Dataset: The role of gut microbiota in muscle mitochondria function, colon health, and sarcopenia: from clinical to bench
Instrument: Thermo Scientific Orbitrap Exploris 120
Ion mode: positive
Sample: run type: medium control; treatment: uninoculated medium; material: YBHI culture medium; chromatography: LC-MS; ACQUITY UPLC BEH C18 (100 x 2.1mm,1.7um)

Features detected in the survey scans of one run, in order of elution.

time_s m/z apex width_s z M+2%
263 528.8 2.8e5 5 - -
263 791.4 2.5e5 5 - -
264 573.3 3.7e6 3 1 9
264 293.1 2.2e6 7 - -
264 225.1 7.6e5 3 - -
264 282.1 5.8e5 13 - -
264 824.3 5.4e5 3 1 -
264 192.1 5.0e5 11 - -
264 627.3 4.9e5 4 - -
264 331.2 4.8e5 3 - -
264 178.1 4.5e5 8 - -
264 492.2 4.2e5 7 - -
264 183.1 3.1e5 11 - -
264 469.2 2.4e5 3 - -
264 578.3 2.3e5 7 - -
264 250.1 2.3e5 9 - -
265 431.2 2.2e6 3 - -
265 599.2 1.4e6 3 - -
265 506.2 8.2e5 3 - -
265 658.3 6.0e5 3 - -
265 466.2 5.2e5 3 - -
265 645.2 5.0e5 3 - -
265 910.4 2.3e5 4 - -
265 404.2 2.2e6 3 - -
265 531.2 2.1e6 3 1 -
265 394.2 1.9e6 3 - -
265 328.1 1.0e6 19 - -
265 638.2 9.9e5 3 1 -
265 403.2 8.4e5 6 - -
265 473.3 5.5e5 4 - -
265 329.2 5.1e5 6 - -
265 833.3 4.0e5 3 - -
265 560.0 3.1e5 5 - -
265 818.3 2.9e5 4 - -
265 560.3 2.9e5 6 - -
266 662.3 2.6e6 3 1 10
266 674.3 2.2e6 3 - -
266 619.3 9.2e5 3 - -
266 510.2 5.1e5 4 - -
266 509.7 3.8e5 3 - -
266 858.4 3.7e5 3 - -
266 479.7 3.5e5 4 - -
266 630.1 3.4e5 5 - -
266 696.2 2.9e5 3 - -
266 331.7 2.6e5 3 - -
267 391.1 2.8e6 3 1 -
267 862.4 1.3e6 3 1 -
267 261.2 1.2e6 4 - -
267 775.9 1.1e6 3 1 -
267 776.4 9.4e5 3 - -
267 600.2 8.4e5 5 - -
267 1097.5 8.1e5 3 1 18
267 586.3 7.5e5 3 - -
267 544.2 5.5e5 3 1 -
267 443.7 4.1e5 4 - -
267 849.4 3.9e5 5 1 -
267 431.7 3.3e5 3 - -
267 701.3 3.0e5 7 - -
267 691.4 2.6e5 4 - -
267 335.2 2.1e6 4 1 -
267 266.2 1.9e6 6 1 -
267 419.2 1.5e6 4 - -
267 424.2 1.2e6 4 - -
267 147.1 7.3e5 5 - -
267 649.3 5.9e5 3 1 -
267 390.2 4.6e5 3 - -
267 472.2 4.6e5 3 - -
267 305.1 3.9e5 3 - -
267 814.3 3.4e5 3 1 -
267 789.3 3.4e5 3 - -
267 690.9 3.4e5 4 1 -
267 588.3 3.3e5 3 - -
267 455.7 3.3e5 6 - -
267 582.2 3.1e5 3 - -
267 630.3 3.1e5 3 - -
267 660.8 2.7e5 3 - -
267 626.2 2.7e5 5 - -
267 762.4 2.6e5 3 1 -
267 762.9 2.4e5 5 - -
267 704.3 2.3e5 3 - -
268 522.2 3.5e6 3 1 -
268 439.2 2.6e6 3 1 -
268 438.2 1.4e6 5 - -
268 425.1 1.3e6 4 1 -
268 504.2 7.6e5 3 - -
268 586.7 6.0e5 6 - -
268 527.1 5.9e5 3 - -
268 433.2 5.8e5 6 - -
268 660.2 5.6e5 4 1 -
268 739.3 5.4e5 4 1 -
268 516.2 4.9e5 3 - -
268 491.2 4.0e5 3 - -
268 477.2 3.8e5 5 - -
268 747.3 3.7e5 5 - -
268 399.1 3.4e5 3 - -
268 643.3 3.3e5 3 - -
268 401.2 3.3e5 4 - -
268 530.2 2.4e5 3 - -
269 277.2 2.6e6 3 1 -
269 488.1 2.3e6 3 - -
